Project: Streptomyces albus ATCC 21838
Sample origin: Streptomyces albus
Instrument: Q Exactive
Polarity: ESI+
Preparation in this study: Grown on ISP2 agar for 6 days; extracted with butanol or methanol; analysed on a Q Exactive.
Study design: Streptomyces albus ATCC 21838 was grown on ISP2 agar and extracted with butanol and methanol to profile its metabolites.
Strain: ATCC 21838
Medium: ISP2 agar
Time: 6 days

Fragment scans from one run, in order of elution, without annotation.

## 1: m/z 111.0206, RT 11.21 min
strong (>30%): 88.0048
medium (5-30%): 97.0099

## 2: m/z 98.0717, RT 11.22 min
strong (>30%): 98.0718
medium (5-30%): 81.0453
weak (<5%): 81.0704 87.0046

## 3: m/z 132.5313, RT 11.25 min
strong (>30%): 89.0025
medium (5-30%): 88.0047 88.0221 98.0076 117.9597 118.9673
weak (<5%): 86.0970 91.9388

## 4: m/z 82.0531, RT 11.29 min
strong (>30%): 81.0452 82.0486 82.0531 82.0658

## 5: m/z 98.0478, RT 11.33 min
strong (>30%): 81.0453 98.0479
weak (<5%): 87.0045

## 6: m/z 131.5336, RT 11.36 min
strong (>30%): 88.0048 97.0099 115.9643
medium (5-30%): 116.9723

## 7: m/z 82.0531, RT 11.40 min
strong (>30%): 81.0454 82.0486 82.0531 82.0656

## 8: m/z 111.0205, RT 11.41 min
strong (>30%): 88.0048 97.0100

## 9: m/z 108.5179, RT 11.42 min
strong (>30%): 81.0704
medium (5-30%): 81.0452 82.0656

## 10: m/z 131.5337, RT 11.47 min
strong (>30%): 88.0048
medium (5-30%): 97.0100 115.9643 116.9722

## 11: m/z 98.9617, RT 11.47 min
strong (>30%): 82.0657 88.0047
medium (5-30%): 81.0704 97.0099

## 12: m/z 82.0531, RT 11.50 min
strong (>30%): 81.0453 82.0485 82.0531 82.0655

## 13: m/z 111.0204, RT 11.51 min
strong (>30%): 88.0047 97.0099

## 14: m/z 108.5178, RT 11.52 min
strong (>30%): 81.0451 81.0704 82.0657
medium (5-30%): 80.0500

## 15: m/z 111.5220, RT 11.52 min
strong (>30%): 88.0048 89.0024
medium (5-30%): 97.0099 98.0077
weak (<5%): 85.0765

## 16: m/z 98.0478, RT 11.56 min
strong (>30%): 81.0452 98.0478
medium (5-30%): 87.0045
weak (<5%): 80.0503

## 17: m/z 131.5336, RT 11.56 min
strong (>30%): 88.0047
medium (5-30%): 97.0099 115.9643 116.9723 121.9663

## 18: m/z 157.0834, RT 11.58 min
strong (>30%): 115.9642 157.0837
medium (5-30%): 133.9745
weak (<5%): 93.0704 99.0514 111.1170 111.9430 129.0707

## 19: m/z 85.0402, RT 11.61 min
strong (>30%): 85.0402 85.0765
medium (5-30%): 85.0479
weak (<5%): 84.9121

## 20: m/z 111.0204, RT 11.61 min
strong (>30%): 88.0047 97.0099

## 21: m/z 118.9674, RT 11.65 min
strong (>30%): 85.0073 91.0548 118.9679
medium (5-30%): 83.9306 85.9461 89.0025 94.0130
weak (<5%): 95.9445 100.9574

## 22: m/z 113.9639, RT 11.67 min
strong (>30%): 90.9482 113.9639
medium (5-30%): 91.0012
weak (<5%): 89.0162

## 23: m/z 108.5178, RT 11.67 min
strong (>30%): 86.0069
medium (5-30%): 85.0075 88.0047
weak (<5%): 88.9528 95.0121

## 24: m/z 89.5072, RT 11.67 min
strong (>30%): 87.0045

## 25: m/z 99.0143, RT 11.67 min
strong (>30%): 87.0046 88.0047
medium (5-30%): 90.9481 96.0098 97.0100

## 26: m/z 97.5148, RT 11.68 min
strong (>30%): 86.0069
medium (5-30%): 88.9529 95.0121
weak (<5%): 90.9482

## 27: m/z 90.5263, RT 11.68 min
strong (>30%): 88.0047
medium (5-30%): 84.9462
weak (<5%): 87.0044

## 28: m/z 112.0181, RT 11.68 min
strong (>30%): 89.0024 98.0076
medium (5-30%): 88.0047

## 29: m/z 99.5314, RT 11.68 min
strong (>30%): 88.0047 97.0099
medium (5-30%): 84.9461 87.0044

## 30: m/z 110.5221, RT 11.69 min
strong (>30%): 87.0045
medium (5-30%): 88.0047 96.0097 97.0099
weak (<5%): 90.9482
